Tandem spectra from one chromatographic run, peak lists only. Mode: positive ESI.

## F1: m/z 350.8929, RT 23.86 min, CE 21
72.0627	84
79.9414	77
324.1170	100
341.3585	89

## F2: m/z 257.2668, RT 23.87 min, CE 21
54.0439	8
120.9194	8
123.8758	9
195.0122	13
203.0851	52
236.9363	8
254.1210	8
257.2668	100

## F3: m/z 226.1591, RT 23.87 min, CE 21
51.0783	32
90.9766	67
111.8849	33
154.1594	76
190.0851	27
226.1588	100

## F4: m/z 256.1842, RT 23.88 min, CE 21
88.0756	1
120.1138	2
194.0091	15
256.1841	100

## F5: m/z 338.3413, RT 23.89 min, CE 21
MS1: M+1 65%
61.0701	9
118.9193	7
234.7305	9
275.9070	7
338.3418	100

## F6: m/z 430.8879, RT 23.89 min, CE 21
64.9770	32
78.0635	27
98.9841	40
158.9640	100
202.0598	32
358.4381	30
386.3324	32
430.8860	38

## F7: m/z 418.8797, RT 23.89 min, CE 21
71.0855	22
87.9438	25
100.0486	18
161.8595	23
203.0857	100

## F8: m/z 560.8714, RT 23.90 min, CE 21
63.9138	75
72.0561	48
85.1178	61
158.9637	100
236.2455	60
288.3411	55
424.8959	97

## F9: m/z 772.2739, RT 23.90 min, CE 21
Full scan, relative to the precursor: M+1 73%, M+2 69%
122.0919	92
156.1248	92
197.1450	93
341.2397	89
414.7805	85
425.1018	87
683.5422	93
772.2738	100

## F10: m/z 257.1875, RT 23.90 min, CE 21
65.9171	12
195.0128	17
203.0857	71
257.1874	100

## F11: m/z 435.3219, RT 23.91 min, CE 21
50.3440	88
52.8445	81
55.3558	79
61.8469	78
62.6353	95
65.4078	97
80.1849	97
89.6842	83
89.8602	100
103.1246	94
108.4231	85
112.1902	82
119.2892	83
123.1933	77
149.0969	78

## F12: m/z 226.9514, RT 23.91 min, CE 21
79.0317	20
90.9767	37
141.9476	16
154.1588	25
158.9642	26
196.1127	17
203.0853	100
210.1862	20

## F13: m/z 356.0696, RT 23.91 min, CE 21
90.9766	22
112.0186	17
158.9643	28
203.0854	100
220.9349	24
244.0013	18
356.0728	48

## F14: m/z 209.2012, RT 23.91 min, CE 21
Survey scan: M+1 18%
106.9183	2
209.2011	100

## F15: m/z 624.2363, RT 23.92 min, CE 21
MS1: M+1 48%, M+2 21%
73.0480	21
97.0807	19
203.0854	100
217.7738	23
239.0952	33
239.7707	23
241.8621	18
295.1023	29
345.6864	21
624.2355	70

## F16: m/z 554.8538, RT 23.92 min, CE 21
68.0091	88
79.9470	82
171.1817	87
218.2699	100
527.9630	100

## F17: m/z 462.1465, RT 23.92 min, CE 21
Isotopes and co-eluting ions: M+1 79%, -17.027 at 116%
73.9961	24
122.8773	22
124.8609	21
136.0314	17
196.2036	20
203.0857	100
223.9923	22
234.0383	19
432.3674	21

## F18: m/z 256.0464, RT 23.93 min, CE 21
51.0313	7
54.9100	7
70.9712	7
194.0091	66
256.0457	100

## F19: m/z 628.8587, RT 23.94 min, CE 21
79.9564	21
114.1551	21
120.8639	20
158.9643	25
203.0854	100
222.8695	22
275.2732	21
348.0063	19
353.1334	21
475.0652	21
492.8824	30
560.5599	18

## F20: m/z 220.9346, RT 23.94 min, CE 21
90.9767	100
155.8858	19
198.2549	18

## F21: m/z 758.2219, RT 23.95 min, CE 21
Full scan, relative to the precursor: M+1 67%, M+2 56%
110.0359	3
149.0449	5
167.0554	6
203.0853	13
221.0847	5
225.0427	6
239.0950	10
281.0510	14
295.1033	3
299.0614	31
340.6591	3
341.0185	6
355.0695	17
359.0284	18
415.0356	18
429.0899	15
503.1083	12
539.5071	3
552.7471	3
624.7983	3
663.7209	3
758.2217	100

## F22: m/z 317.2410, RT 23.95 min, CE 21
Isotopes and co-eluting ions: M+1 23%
92.9461	34
102.1279	100
280.9992	36

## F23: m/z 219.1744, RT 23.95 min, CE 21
203.0856	28
219.1743	100

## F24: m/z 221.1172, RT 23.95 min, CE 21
90.9768	32
221.1172	100

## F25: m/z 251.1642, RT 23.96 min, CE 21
89.8778	16
102.0957	18
121.0824	15
138.1676	16
199.9541	16
203.0853	97
213.9136	15
223.0754	23
241.9631	15
251.1634	100

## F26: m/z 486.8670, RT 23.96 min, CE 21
87.1071	73
90.9768	70
172.1663	69
180.1363	65
184.8436	70
220.8052	79
342.0536	64
430.7538	82
436.3714	66
467.3000	72
481.6509	65
486.8682	100

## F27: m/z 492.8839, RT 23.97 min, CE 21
102.1276	100
110.0249	17
129.9757	17
158.9641	45
203.0850	75
299.3130	17
328.9458	16
378.8192	16
436.9464	17
492.8823	36

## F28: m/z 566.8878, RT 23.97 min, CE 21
202.0778	100
203.0830	22
256.2512	18
274.7027	18
316.2582	18
395.0222	19

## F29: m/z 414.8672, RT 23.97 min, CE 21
80.9480	19
202.0775	100
228.2434	17
357.2717	19
379.1877	18
410.4412	19

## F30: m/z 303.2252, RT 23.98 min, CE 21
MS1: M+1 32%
51.0816	16
102.1277	46
202.0777	100
203.0829	14
250.7215	15

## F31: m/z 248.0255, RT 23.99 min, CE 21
85.0660	15
144.0957	15
174.9723	34
202.0777	86
248.0257	100

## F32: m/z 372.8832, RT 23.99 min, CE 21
201.1738	14
202.0774	100
203.0827	14
256.8199	13
357.0686	14

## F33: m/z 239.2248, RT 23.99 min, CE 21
102.1278	49
111.9688	21
113.0773	20
133.0647	28
202.0776	100
233.8085	19
234.8761	21

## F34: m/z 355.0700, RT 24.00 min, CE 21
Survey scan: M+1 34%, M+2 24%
62.0888	12
73.0469	20
126.8494	9
149.8262	12
166.7975	11
202.0776	65
285.0102	22
355.0700	100

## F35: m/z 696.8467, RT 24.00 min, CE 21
76.9950	19
158.9628	16
202.0778	100
203.0835	22
558.1067	16
562.8161	18
625.3591	16

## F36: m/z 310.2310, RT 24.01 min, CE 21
54.8922	16
82.9517	17
125.1072	27
190.9979	16
202.0777	98
207.1857	41
251.0748	17
310.2307	100

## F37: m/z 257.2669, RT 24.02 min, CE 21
68.9328	7
69.8928	6
121.0906	7
241.0800	7
257.2668	100

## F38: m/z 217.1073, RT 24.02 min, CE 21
64.9920	7
69.0116	8
72.9901	7
77.8998	8
155.0704	21
173.0811	22
217.1057	100

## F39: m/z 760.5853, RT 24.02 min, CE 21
149.0452	41
151.0414	22
184.0735	80
184.0837	25
221.0835	34
225.0425	27
251.8152	26
255.1827	23
267.2380	23
281.0533	25
283.0485	39
299.0622	100
300.0618	36
301.0595	43
343.0154	27
355.0710	36
356.0709	23
357.0664	28
359.0284	52
361.0266	44
417.0346	48
429.0892	27
430.0950	35
431.0882	26
441.9220	24
504.8666	22
505.1050	40
760.5881	29

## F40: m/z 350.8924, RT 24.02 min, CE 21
73.8957	17
148.1118	18
179.9567	15
203.0853	100
298.7261	15
335.8087	15
350.8917	29

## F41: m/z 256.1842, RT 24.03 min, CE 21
50.8952	2
75.8993	1
86.1114	2
194.0093	17
203.0852	12
256.1841	100

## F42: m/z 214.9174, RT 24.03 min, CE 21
56.9914	43
74.0965	42
148.0727	44
154.1590	100
186.9230	44
214.9171	50

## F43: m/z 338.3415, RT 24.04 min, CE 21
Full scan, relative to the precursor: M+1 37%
67.9322	16
80.0867	13
154.9992	14
203.0856	75
229.2715	13
338.3411	100

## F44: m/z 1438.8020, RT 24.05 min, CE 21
241.2598	77
296.2205	72
646.5483	80
675.9536	100
691.0518	80
723.1684	84
748.7192	82
1234.5723	91
1305.7701	80

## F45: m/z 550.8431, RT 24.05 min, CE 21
203.0852	100
233.0339	12
345.8639	14
414.1021	13
414.8679	14
485.9563	13

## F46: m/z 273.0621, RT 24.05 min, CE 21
180.9725	16
203.0854	100
244.8886	16
253.1593	15

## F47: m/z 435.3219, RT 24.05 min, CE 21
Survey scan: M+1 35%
59.8936	43
71.0928	66
201.0735	45
202.0657	100
342.7606	49

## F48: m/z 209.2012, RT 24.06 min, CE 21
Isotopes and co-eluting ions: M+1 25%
94.0938	2
120.0237	1
209.2011	100

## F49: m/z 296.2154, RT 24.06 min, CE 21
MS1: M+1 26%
51.0219	5
82.1049	6
125.1075	20
162.0623	5
203.0849	39
207.1858	43
244.8109	5
296.2155	100

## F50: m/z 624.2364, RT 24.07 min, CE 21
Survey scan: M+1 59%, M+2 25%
148.1703	13
156.0166	13
203.0857	100
220.8708	13
225.0437	15
239.0953	29
295.1044	29
414.2297	15
624.2369	34

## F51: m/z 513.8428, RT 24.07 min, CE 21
55.0108	87
55.9073	94
110.9422	90
120.9456	93
121.0297	93
206.8358	95
340.0864	94
463.7392	95
493.4513	100

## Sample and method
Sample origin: Homo sapiens; human cytomegalovirus
Mass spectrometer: Thermo Orbitrap Exploris 240
Time: 72 hours post infection
Material: cultured primary fibroblast cells
Strain: primary human foreskin fibroblasts (HFF)
Dose: 100 ug/mL
Method: positive mode, reversed phase C18
Treatment: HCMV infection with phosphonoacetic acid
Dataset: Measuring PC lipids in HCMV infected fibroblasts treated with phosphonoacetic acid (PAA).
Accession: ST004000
